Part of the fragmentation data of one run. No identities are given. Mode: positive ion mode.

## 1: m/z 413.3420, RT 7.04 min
137.1326 100
95.0860 99
81.0705 71
109.1016 38
123.1170 33
121.1014 26
107.0860 24
135.1172 23
149.1326 21
163.1485 18
161.1328 18
69.0706 16
147.1169 15
133.1015 13
189.1635 13
93.0704 12
175.1483 12
57.0706 12

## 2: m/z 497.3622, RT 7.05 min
95.0860 100
137.1325 81
81.0704 73
109.1015 54
123.1170 40
201.1636 36
497.3559 29
107.0858 28
213.1638 27
121.1015 23
69.0705 22
135.1169 21
191.1789 20
145.1012 18
159.1167 18
119.0858 18
185.1320 18
93.0704 17

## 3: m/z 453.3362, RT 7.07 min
95.0860 100
175.1482 86
133.1013 86
81.0704 83
107.0859 83
121.1013 80
201.1641 75
109.1015 73
187.1482 64
295.2414 58
135.1171 56
147.1167 50
173.1325 48
119.0856 48
159.1166 47
145.1011 43
189.1637 42
93.0704 41

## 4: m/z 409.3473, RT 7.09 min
95.0861 100
163.1483 83
149.1327 75
81.0705 70
109.1016 59
147.1171 56
121.1015 56
107.0860 56
135.1171 48
203.1798 45
255.2112 41
189.1642 41
133.1015 40
215.1796 37
409.3489 37
123.1171 35
269.2265 33
161.1328 32

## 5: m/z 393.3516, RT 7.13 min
95.0859 100
81.0704 68
137.1324 60
109.1014 59
393.3517 42
123.1170 37
121.1012 37
149.1324 35
107.0858 35
187.1480 33
135.1169 33
147.1168 30
175.1480 26
69.0705 24
201.1637 24
105.0702 24
189.1638 24
159.1166 23

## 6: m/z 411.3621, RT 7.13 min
95.0859 100
109.1015 81
135.1168 66
121.1013 62
81.0704 62
229.1950 61
107.0858 58
189.1638 57
133.1012 51
119.0858 45
149.1323 42
163.1480 41
327.0779 40
215.1794 39
161.1323 39
123.1169 38
147.1169 38
175.1479 35

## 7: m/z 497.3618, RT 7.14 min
497.3557 100
187.1481 98
205.1585 92
95.0859 78
189.1634 75
109.1014 70
121.1011 64
63.9605 58
133.1013 57
119.0859 57
107.0857 57
135.1172 47
145.1014 42
177.1633 40
63.9643 37
223.1691 36
437.3402 36
161.1328 33

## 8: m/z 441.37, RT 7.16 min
95.0860 100
109.1015 80
121.1015 60
81.0704 54
107.0859 54
119.0858 52
189.1639 48
135.1170 48
123.1171 42
133.1013 42
149.1326 41
147.1168 41
161.1326 33
203.1796 31
159.1171 30
163.1484 28
201.1637 28
137.1327 28

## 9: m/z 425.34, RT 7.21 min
95.0861 100
109.1016 62
81.0705 56
107.0860 52
121.1016 50
135.1170 45
69.0706 43
119.0860 42
161.1326 39
137.1327 37
147.1171 36
123.1172 31
133.1015 30
149.1327 29
201.1642 27
163.1483 26
93.0704 25
187.1483 24

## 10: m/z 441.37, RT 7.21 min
95.0860 100
109.1015 79
107.0859 60
81.0705 57
121.1014 55
135.1170 48
137.1326 41
123.1171 39
147.1169 33
69.0706 31
133.1012 30
149.1324 29
119.0858 26
163.1481 26
161.1327 24
189.1638 23
175.1485 23
93.0703 23

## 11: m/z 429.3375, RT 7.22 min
95.0860 100
85.0654 100
121.1013 87
107.0859 84
109.1015 78
201.1639 75
135.1169 73
161.1328 65
187.1482 63
163.1481 63
149.1325 60
81.0705 57
193.1590 57
311.2948 57
175.1482 57
119.0858 56
145.1014 56
177.1642 55

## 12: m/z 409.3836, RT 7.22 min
95.0860 100
109.1015 93
149.1326 71
135.1169 61
121.1014 61
81.0705 58
107.0859 51
123.1171 40
69.0705 39
191.1796 38
161.1326 32
137.1326 31
163.1483 30
147.1170 28
203.1796 25
133.1014 24
93.0704 23
189.1640 23

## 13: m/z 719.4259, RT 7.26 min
719.4250 100
441.2366 20
370.1996 8
442.2399 2
94.0269 1
301.1776 1
163.0482 1
371.2032 1
344.2211 1
663.3666 1

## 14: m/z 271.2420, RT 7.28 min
271.2419 100
135.1169 94
187.1481 92
81.0704 71
215.1793 70
95.0859 67
107.0859 67
123.1170 65
133.1013 62
109.1014 54
121.1014 54
173.1325 51
119.0857 51
93.0703 48
147.1168 48
69.0705 47
161.1324 46
175.1481 41

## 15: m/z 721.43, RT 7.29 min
721.4307 100
442.2405 44
441.2368 27
371.2030 15
370.1992 12
443.2422 9
94.0271 5
163.0487 2
159.0768 2

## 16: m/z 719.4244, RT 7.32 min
719.4230 100
441.2356 20
63.9529 7
370.1987 6
89.0600 4
63.9567 3
442.2406 2
94.0268 1
301.1783 1
440.2258 1
531.7402 1
408.0899 1
163.0474 1

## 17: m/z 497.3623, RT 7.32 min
95.0860 100
203.1793 92
497.3554 47
147.1169 44
119.0858 42
109.1014 37
133.1014 31
121.1013 27
107.0859 24
189.1272 24
135.1166 23
161.1325 21
189.1638 20
187.1484 17
173.1320 14
81.0703 13
175.1484 12
105.0702 12

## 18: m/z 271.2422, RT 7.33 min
271.2419 100
109.1015 81
161.1326 78
95.0860 74
175.1483 68
147.1169 65
215.1794 65
121.1014 63
69.0705 61
107.0858 61
135.1170 60
81.0704 60
187.1482 60
133.1013 57
123.1171 56
119.0858 52
173.1326 45
105.0703 45

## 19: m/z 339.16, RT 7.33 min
191.0010 100
176.9854 57
187.0061 44
172.9904 37
227.0372 25
171.0114 24
169.0317 23
159.0111 23
189.0058 22
205.0165 21
201.0216 19
173.0268 19
167.0164 17
132.9957 16
144.9957 15
185.0255 15
213.0213 14
174.9904 14

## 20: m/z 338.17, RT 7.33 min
189.0056 100
174.9900 64
185.0108 48
170.9952 38
191.0007 30
169.0163 26
157.0157 25
203.0208 24
131.0002 22
167.0365 21
225.0419 20
199.0269 20
143.0001 19
183.0316 18
171.0314 18
176.9854 17
201.0060 16
165.0208 15

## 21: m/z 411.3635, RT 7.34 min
95.0861 100
109.1016 71
121.1015 59
81.0706 52
189.1641 49
175.1482 48
149.1327 46
203.1797 43
107.0860 42
163.1483 41
135.1171 40
177.1641 40
161.1325 37
133.1013 35
147.1171 34
123.1172 31
215.1794 28
119.0858 26

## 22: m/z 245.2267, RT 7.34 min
245.2265 100
133.1014 77
147.1170 75
161.1327 73
119.0859 63
95.0861 61
81.0705 52
121.1015 52
175.1485 51
93.0704 43
109.1016 38
105.0703 38
163.1483 36
107.0860 35
189.1640 35
135.1171 33
67.0550 33
91.0548 31

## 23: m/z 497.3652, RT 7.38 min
219.1756 100
177.1648 60
175.1492 43
201.1650 21
217.1601 18
189.1649 14
119.0864 13
161.1337 11
95.0864 10
109.1022 9
220.1787 9
135.1177 9
123.1177 8
105.0709 8
121.1020 8
107.0864 7
133.1020 7
159.1180 6

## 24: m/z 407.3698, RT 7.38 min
95.0865 100
407.3701 73
149.1333 71
109.1021 66
81.0708 64
163.1489 56
137.1333 56
121.1020 52
107.0865 49
175.1492 49
187.1493 43
177.1650 43
161.1334 43
123.1177 43
189.1649 42
135.1177 38
201.1651 34
257.2273 32

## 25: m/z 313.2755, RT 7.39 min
57.0709 100
71.0865 71
85.1022 46
95.0865 36
57.0345 30
81.0708 22
83.0865 20
109.1021 18
69.0709 16
313.2759 12
67.0553 12
55.0553 10
97.1020 10
89.0608 6
103.0762 5
123.1175 4
257.2494 3
83.0504 2

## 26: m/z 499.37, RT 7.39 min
220.1790 100
219.1758 99
177.1651 77
178.1682 61
175.1492 53
176.1526 37
218.1634 24
201.1652 23
217.1600 22
189.1650 21
202.1684 20
119.0865 19
190.1684 18
95.0866 17
467.3519 17
109.1021 17
105.0709 15
121.1021 15

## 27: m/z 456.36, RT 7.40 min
203.1813 100
95.0868 98
109.1026 87
107.0869 66
121.1024 65
63.9891 64
189.1653 60
205.1608 57
133.1024 52
147.1179 49
119.0868 46
161.1338 42
175.1495 41
81.0712 41
135.1179 37
123.1183 37
187.1501 34
177.1651 31

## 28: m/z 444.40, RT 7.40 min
95.0869 100
191.1813 86
109.1025 71
121.1025 57
135.1181 43
107.0869 40
163.1498 38
203.1812 36
81.0712 36
217.1972 35
149.1338 31
147.1184 29
161.1338 28
123.1181 27
133.1023 24
119.0869 24
177.1653 21
189.1660 18

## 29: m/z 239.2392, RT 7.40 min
57.0708 100
95.0863 59
71.0864 57
81.0707 39
67.0551 29
85.1020 23
83.0863 23
69.0708 20
109.1019 19
55.0552 14
97.1019 10
123.1176 4
89.0607 3
85.0657 3
96.0898 3

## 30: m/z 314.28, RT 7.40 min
57.0708 100
71.0864 73
85.1020 41
95.0863 33
57.0345 31
81.0708 22
83.0864 19
69.0708 16
109.1019 16
67.0551 13
97.1020 10
55.0552 9
58.0742 6
89.0605 6
123.1174 5
103.0761 5
72.0897 5
86.1053 4

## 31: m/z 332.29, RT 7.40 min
57.0708 100
71.0864 81
95.0863 48
85.1020 47
81.0707 32
83.0864 25
109.1019 22
67.0551 17
69.0708 17
97.1020 12
55.0552 9
123.1175 9
57.0345 8
72.0897 7
96.0897 6
58.0743 6
86.1054 4
110.1051 3

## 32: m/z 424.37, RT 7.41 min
95.0865 100
109.1021 76
121.1021 61
107.0865 55
135.1177 52
203.1806 45
81.0709 44
149.1334 41
161.1333 41
147.1177 39
123.1177 36
191.1805 36
189.1648 35
133.1020 35
119.0864 30
163.1490 29
217.1963 28
175.1491 22

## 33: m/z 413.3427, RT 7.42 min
95.0861 100
121.1016 77
109.1017 73
81.0705 59
107.0861 54
161.1328 44
135.1172 43
123.1173 40
147.1171 39
149.1327 39
203.1798 37
159.1172 30
133.1018 29
137.1328 28
119.0859 27
163.1484 25
217.1950 25
69.0706 24

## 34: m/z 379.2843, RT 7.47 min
81.0704 100
95.0859 85
67.0548 79
109.1014 40
93.0703 24
69.0705 23
83.0860 18
107.0858 17
79.0547 17
123.1170 16
121.1014 16
55.0549 15
133.1011 11
91.0547 10
97.1014 9
135.1170 9
105.0701 8
64.0739 8

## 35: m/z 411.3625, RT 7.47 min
95.0859 100
109.1014 69
121.1014 60
135.1169 55
81.0704 50
189.1639 48
107.0858 42
149.1326 38
175.1483 37
123.1170 36
161.1325 35
147.1169 33
133.1013 32
137.1325 29
191.1795 28
203.1793 27
163.1478 26
177.1637 25

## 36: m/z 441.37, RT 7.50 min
95.0859 100
109.1015 82
121.1013 70
81.0704 64
107.0858 61
135.1169 55
69.0704 41
123.1170 39
161.1323 37
133.1013 36
147.1168 35
149.1325 34
423.3217 32
119.0858 31
64.0830 30
137.1322 30
93.0703 28
163.1481 26

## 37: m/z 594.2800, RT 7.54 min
533.2603 100
534.2633 64
594.2849 50
461.2366 17
460.2290 16
505.2251 8
462.2416 6
447.2209 5
535.2692 4
492.2578 4
506.2271 4
564.2409 3
570.3300 3
459.2212 3
565.2841 3
473.2422 3
431.1913 3
433.2451 2

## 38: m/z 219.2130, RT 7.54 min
109.1026 100
95.0869 65
123.1182 65
149.1340 54
107.0869 46
163.1497 46
121.1026 40
69.0712 39
81.0712 37
135.1183 34
219.2130 26
93.0713 18
83.0869 15
97.1027 15
67.0555 13
137.1339 11
55.0555 11
111.1181 10

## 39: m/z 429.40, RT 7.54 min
95.0869 100
109.1026 92
137.1339 59
81.0712 55
121.1026 36
110.1059 36
96.0902 33
123.1182 33
138.1373 31
107.0869 26
135.1182 23
69.0712 20
149.1340 19
124.1216 19
161.1342 16
163.1499 16
122.1059 16
82.0745 15

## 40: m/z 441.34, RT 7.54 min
95.0867 100
109.1024 73
81.0711 71
107.0867 64
121.1024 54
135.1180 49
123.1181 49
133.1024 48
161.1337 43
137.1337 42
69.0712 39
119.0866 37
147.1182 37
93.0711 36
187.1503 30
159.1183 29
149.1340 28
219.1764 27

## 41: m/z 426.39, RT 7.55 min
95.0866 100
109.1023 96
137.1335 62
81.0710 51
123.1179 40
121.1023 39
135.1179 31
107.0867 31
149.1336 25
163.1493 23
161.1337 22
69.0710 18
191.1808 17
189.1652 17
147.1179 16
133.1023 16
119.0866 15
203.1810 14

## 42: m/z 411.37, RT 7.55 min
95.0866 100
109.1022 83
81.0710 57
121.1023 45
177.1651 43
149.1336 42
123.1179 40
163.1493 37
137.1336 36
107.0866 33
135.1178 30
189.1653 28
203.1809 27
96.0899 25
147.1179 25
110.1056 25
175.1493 22
161.1335 20

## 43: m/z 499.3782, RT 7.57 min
95.0861 100
107.0859 93
109.1017 89
81.0705 78
119.0859 72
203.1797 72
121.1014 72
147.1174 71
133.1015 64
69.0705 59
135.1168 55
159.1172 52
201.1643 50
145.1014 48
83.0860 47
173.1320 45
175.1480 45
93.0705 43

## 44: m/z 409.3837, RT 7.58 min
95.0861 100
109.1016 82
81.0705 47
121.1016 42
137.1326 38
123.1171 37
135.1170 37
149.1326 35
163.1483 30
107.0859 30
191.1796 24
69.0706 21
189.1641 20
147.1171 19
161.1329 18
133.1013 17
83.0861 17
203.1797 17

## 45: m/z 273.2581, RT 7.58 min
163.1482 100
149.1326 54
95.0860 50
81.0705 47
109.1016 44
107.0860 39
121.1015 37
69.0705 35
123.1171 30
135.1170 27
273.2579 26
161.1326 20
93.0703 19
203.1796 18
177.1639 16
191.1795 16
217.1953 16
83.0862 16

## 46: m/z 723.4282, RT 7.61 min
279.1567 100
407.2405 59
211.0942 59
339.1778 56
151.0730 23
467.2620 16
535.3241 9
64.0706 7
64.0744 5
280.1600 5
340.1805 4
408.2442 3
89.0602 2
595.3433 2

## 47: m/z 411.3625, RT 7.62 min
189.1638 100
95.0860 54
109.1016 45
133.1013 39
81.0704 37
121.1014 36
135.1169 35
107.0860 31
147.1169 31
119.0858 24
203.1795 23
161.1324 23
69.0705 22
123.1171 19
149.1325 19
175.1480 19
93.0704 18
163.1483 18

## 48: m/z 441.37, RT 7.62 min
95.0860 100
109.1015 77
121.1013 71
81.0704 56
107.0859 56
135.1169 51
123.1171 40
133.1014 40
149.1324 39
119.0857 37
203.1796 34
147.1169 32
191.1797 30
161.1326 28
69.0705 27
189.1637 27
137.1327 27
93.0703 26

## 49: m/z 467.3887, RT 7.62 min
95.0860 100
137.1326 87
81.0704 80
109.1015 43
123.1171 41
107.0859 27
135.1169 26
133.1013 21
121.1014 21
69.0705 19
149.1325 18
145.1012 15
147.1169 14
105.0703 14
93.0702 14
83.0860 12
67.0549 11
57.0707 11

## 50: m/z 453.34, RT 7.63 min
95.0860 100
109.1014 91
121.1014 88
81.0704 63
107.0860 58
407.3297 52
159.1168 52
133.1015 50
453.3371 48
135.1169 48
201.1638 43
93.0704 42
189.1637 41
161.1323 41
119.0859 40
147.1166 40
173.1325 39
123.1170 39

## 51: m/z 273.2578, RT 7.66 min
95.0860 100
109.1016 85
81.0705 78
163.1482 77
149.1325 68
107.0859 57
123.1171 46
121.1014 42
135.1170 41
273.2579 40
69.0705 33
93.0704 31
161.1325 26
64.0338 26
175.1481 23
67.0549 22
83.0862 22
217.1954 21

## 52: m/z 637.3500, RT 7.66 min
571.2933 100
553.2820 80
537.2511 66
522.2277 51
573.3084 50
538.2585 47
555.2556 20
536.2448 15
613.3388 12
572.2985 11
554.2852 11
574.3080 7
303.0890 7
304.0961 6
309.0992 6
539.2621 6
523.2329 5
255.0531 5

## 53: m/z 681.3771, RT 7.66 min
323.1617 100
353.1723 69
681.3755 53
325.1773 35
321.1824 12
623.3718 11
651.3640 9
354.1748 6
295.1657 6
324.1654 5
593.3608 5
326.1805 2

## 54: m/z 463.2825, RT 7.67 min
463.2767 100
355.2246 83
356.2271 11
57.0706 7
131.0467 6
81.0707 5
95.0859 4
89.0602 3
107.0856 2
69.0706 2
135.1170 2
121.1013 2
123.1173 2
93.0706 2
109.1015 2
133.1016 2
147.1166 2

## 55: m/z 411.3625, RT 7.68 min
95.0861 100
109.1016 77
121.1014 64
107.0859 54
81.0705 53
135.1171 48
189.1638 45
161.1326 44
147.1169 42
149.1326 41
69.0706 41
163.1482 39
133.1013 37
119.0859 35
64.0593 32
175.1486 31
83.0861 31
123.1171 29

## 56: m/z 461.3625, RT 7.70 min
95.0860 100
109.1015 61
81.0704 46
133.1013 44
121.1014 42
149.1326 40
107.0859 40
123.1171 30
147.1169 30
189.1638 30
135.1171 30
119.0857 28
175.1481 26
161.1325 25
93.0704 21
163.1481 21
113.0964 19
177.1637 18

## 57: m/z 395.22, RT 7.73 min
98.0969 100
311.1173 49
174.9901 42
189.0057 40
173.0108 39
158.9951 30
116.9722 21
177.0057 20
185.0108 16
182.1540 15
145.0159 13
199.0264 13
170.9952 12
131.0003 12
116.9846 11
187.0265 10
203.0213 10
181.0522 9

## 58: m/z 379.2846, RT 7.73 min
179.1067 100
133.1013 55
161.0962 48
107.0859 43
135.1169 21
93.0704 19
121.0651 12
105.0701 4
57.0707 4
109.1015 4
180.1101 4
197.1171 4
151.1118 4
119.0857 4
123.0443 3
137.0599 3
91.0547 3
95.0496 3

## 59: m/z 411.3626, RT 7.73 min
95.0861 100
109.1016 79
81.0705 70
121.1015 53
135.1170 49
107.0860 48
149.1326 38
123.1171 33
161.1328 31
133.1014 31
191.1795 28
163.1483 25
189.1638 23
147.1170 22
119.0858 22
177.1639 21
69.0706 21
203.1794 19

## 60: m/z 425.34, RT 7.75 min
95.0859 100
109.1014 79
121.1013 78
107.0859 74
133.1012 61
201.1638 58
135.1169 57
85.0654 56
161.1324 56
119.0857 53
191.1794 52
147.1168 51
81.0704 50
149.1326 48
145.1011 41
159.1167 40
123.1169 39
187.1481 38

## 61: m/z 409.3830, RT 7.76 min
95.0860 100
109.1015 94
81.0704 57
149.1326 55
123.1170 48
121.1015 48
135.1169 47
107.0859 42
69.0705 36
191.1793 36
161.1326 33
163.1482 31
147.1168 30
137.1325 27
203.1797 26
175.1483 25
119.0858 23
133.1012 21

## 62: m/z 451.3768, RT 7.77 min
451.3756 100
89.0604 6
81.0704 4
107.0865 4
92.9134 3
164.1872 3
87.9979 3

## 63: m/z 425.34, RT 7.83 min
109.1016 100
95.0860 96
121.1015 62
81.0705 59
107.0859 52
425.3385 50
135.1171 49
123.1171 48
161.1326 42
149.1327 39
163.1482 36
119.0859 35
147.1169 34
133.1013 34
69.0705 33
175.1484 32
137.1327 31
203.1798 28

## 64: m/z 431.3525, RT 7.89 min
95.0861 100
109.1016 67
121.1015 60
133.1014 52
107.0860 50
189.1640 48
149.1327 47
123.1172 39
311.2949 35
163.1483 35
81.0705 34
175.1484 34
147.1170 34
135.1170 34
119.0859 29
161.1326 26
177.1640 24
85.0654 24

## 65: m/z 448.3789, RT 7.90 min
95.0861 100
189.1640 75
109.1017 58
413.3423 53
133.1015 46
175.1484 43
149.1328 43
163.1485 43
121.1015 41
371.3316 40
123.1172 35
177.1640 35
107.0861 34
207.1747 34
203.1797 34
147.1171 33
81.0705 32
395.3310 31

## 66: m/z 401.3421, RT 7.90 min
203.1797 100
137.1327 55
95.0861 42
135.1171 38
109.1016 37
147.1170 31
107.0861 29
121.1016 28
133.1014 24
161.1328 20
81.0705 19
119.0859 19
201.1640 17
93.0704 16
155.1433 13
69.0705 13
123.1171 13
83.0862 12

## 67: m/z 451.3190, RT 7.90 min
98.9847 100
199.0370 88
83.0498 41
71.0499 26
101.0602 9
151.0158 9
55.0550 4
169.0260 3
451.3209 3
57.0706 3
71.0862 3
181.0263 2
200.0403 2
89.0603 2

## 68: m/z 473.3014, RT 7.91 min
221.0192 100
473.2998 19
195.0996 10
95.0863 6
107.0861 5
109.1019 5
81.0707 2
222.0232 2
135.1175 2

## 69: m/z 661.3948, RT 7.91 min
439.3200 100
245.0640 87
440.3235 13
661.3904 5
461.2171 5

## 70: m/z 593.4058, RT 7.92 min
309.2051 100
307.1893 63
165.0895 56
451.3053 37
167.1050 12
449.2895 7
310.2078 7
97.1022 5
308.1931 5
452.3081 4
593.4056 3
183.1001 3

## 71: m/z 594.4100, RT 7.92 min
309.2050 100
165.0894 74
307.1895 64
451.3054 27
310.2085 25
308.1927 15
167.1051 14
452.3080 13
449.2882 7
166.0929 6
97.1021 5
183.0997 4
450.2919 2

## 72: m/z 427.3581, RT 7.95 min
95.0862 100
109.1017 99
121.1016 90
107.0861 63
135.1172 56
81.0706 55
191.1797 52
149.1330 51
123.1171 50
147.1170 44
203.1798 38
161.1328 37
217.1958 35
137.1326 33
175.1484 29
93.0705 29
133.1016 28
163.1484 28

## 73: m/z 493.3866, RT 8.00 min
63.9744 100
493.3921 67
433.3639 28
89.0604 27
57.0706 24
63.9779 19
71.0862 10
83.0114 8
133.0864 7
67.0551 6
316.9449 6

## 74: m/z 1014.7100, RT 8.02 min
1013.7029 100
1014.7060 97

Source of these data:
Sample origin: Euphorbiaceae
Acquired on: Q-Exactive Plus
Preparation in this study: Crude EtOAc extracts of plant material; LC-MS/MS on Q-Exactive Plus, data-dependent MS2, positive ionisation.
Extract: ethyl acetate
Setting: New Caledonia
Method: Q-Exactive Plus, ddMS2, positive mode
Material: plant crude extract
Data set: New Caledonian Euphorbiaceae part2
